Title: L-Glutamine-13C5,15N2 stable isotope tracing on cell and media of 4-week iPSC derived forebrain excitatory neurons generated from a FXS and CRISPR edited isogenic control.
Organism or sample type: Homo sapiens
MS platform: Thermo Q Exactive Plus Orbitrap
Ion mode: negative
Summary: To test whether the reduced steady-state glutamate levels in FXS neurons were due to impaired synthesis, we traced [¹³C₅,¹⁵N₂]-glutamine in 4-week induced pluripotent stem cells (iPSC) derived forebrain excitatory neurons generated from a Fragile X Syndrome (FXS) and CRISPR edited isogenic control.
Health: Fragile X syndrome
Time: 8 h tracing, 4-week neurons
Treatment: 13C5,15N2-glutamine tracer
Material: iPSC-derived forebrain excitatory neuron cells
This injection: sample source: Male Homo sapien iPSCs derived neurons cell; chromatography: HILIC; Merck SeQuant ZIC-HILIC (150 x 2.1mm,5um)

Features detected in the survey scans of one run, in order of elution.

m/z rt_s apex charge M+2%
518.135 470 5.9e4 - -
266.105 471 3.7e5 - -
223.096 471 2.6e5 - -
296.102 471 2.3e5 - -
629.259 471 1.4e5 - -
292.141 471 1.3e5 - -
146.045 471 1.2e5 - -
297.039 471 1.2e5 - -
673.220 471 5.9e4 - -
651.242 471 4.6e5 1 -
236.094 471 2.2e5 - -
524.158 471 1.1e5 - -
462.097 471 7.5e4 - -
307.115 472 3.8e5 - -
282.033 472 2.9e5 - -
154.054 472 1.9e5 - -
183.071 472 1.9e5 - -
310.126 472 1.8e5 - -
107.035 472 1.6e5 - -
136.050 472 1.4e5 - -
139.006 472 1.2e5 - -
367.328 472 1.2e5 - -
206.083 472 1.2e5 - -
107.078 472 1.2e5 - -
312.132 472 1.1e5 - -
279.164 472 9.3e4 - -
386.119 472 6.5e4 - -
322.112 472 5.6e4 - -
296.115 472 2.9e5 - -
384.119 472 1.1e5 - -
367.033 472 1.1e5 - -
314.107 474 3.7e5 - -
254.104 474 3.2e5 - -
242.052 474 3.0e5 - -
99.044 474 2.8e5 - -
310.115 474 2.0e5 - -
176.043 474 2.0e5 - -
308.112 474 1.7e5 - -
97.044 474 1.3e5 - -
151.039 474 1.3e5 - -
236.105 474 1.2e5 - -
78.532 474 1.2e5 - -
268.058 474 1.1e5 - -
81.033 474 1.0e5 - -
227.108 474 1.0e5 - -
126.027 474 9.3e4 - -
308.099 474 8.5e4 - -
309.109 474 8.4e4 - -
470.115 474 7.2e4 - -
238.075 474 6.9e4 - -
381.101 474 6.6e4 - -
505.249 474 6.3e4 - -
314.310 474 5.6e4 - -
285.027 474 5.6e4 - -
294.179 474 1.5e5 - -
169.097 475 4.0e5 - -
96.976 475 2.9e5 - -
156.065 475 2.5e5 - -
326.188 475 2.5e5 - -
349.162 475 1.9e5 - -
317.025 475 1.4e5 - -
115.058 475 1.2e5 - -
491.178 475 1.0e5 - -
546.195 475 9.0e4 - -
314.162 475 8.3e4 - -
313.165 475 7.9e4 - -
239.077 475 7.0e4 - -
297.244 475 7.0e4 - -
462.129 475 1.5e5 - -
473.240 475 1.5e5 - -
248.080 475 1.1e5 - -
339.200 476 4.2e5 1 -
265.148 476 3.7e5 - -
307.084 476 3.7e5 - -
196.072 476 3.2e5 - -
113.019 476 2.2e5 - -
312.172 476 2.2e5 - -
222.097 476 2.1e5 - -
367.055 476 1.8e5 - -
367.150 476 1.8e5 - -
88.011 476 1.5e5 - -
105.018 476 1.3e5 - -
123.901 476 1.1e5 - -
229.540 476 1.0e5 - -
278.124 476 1.0e5 - -
312.119 476 8.7e4 - -
344.103 476 6.3e4 - -
550.178 477 1.2e5 - -
336.095 477 6.1e4 - -
141.016 478 3.0e5 - -
153.016 478 2.7e5 - -
162.022 478 1.6e5 - -
128.932 478 1.5e5 - -
221.012 478 1.4e5 - -
89.036 478 1.4e5 - -
261.059 478 1.3e5 - -
277.033 478 1.0e5 - -
127.039 478 1.0e5 - -
127.019 478 9.4e4 - -
331.114 478 9.4e4 - -
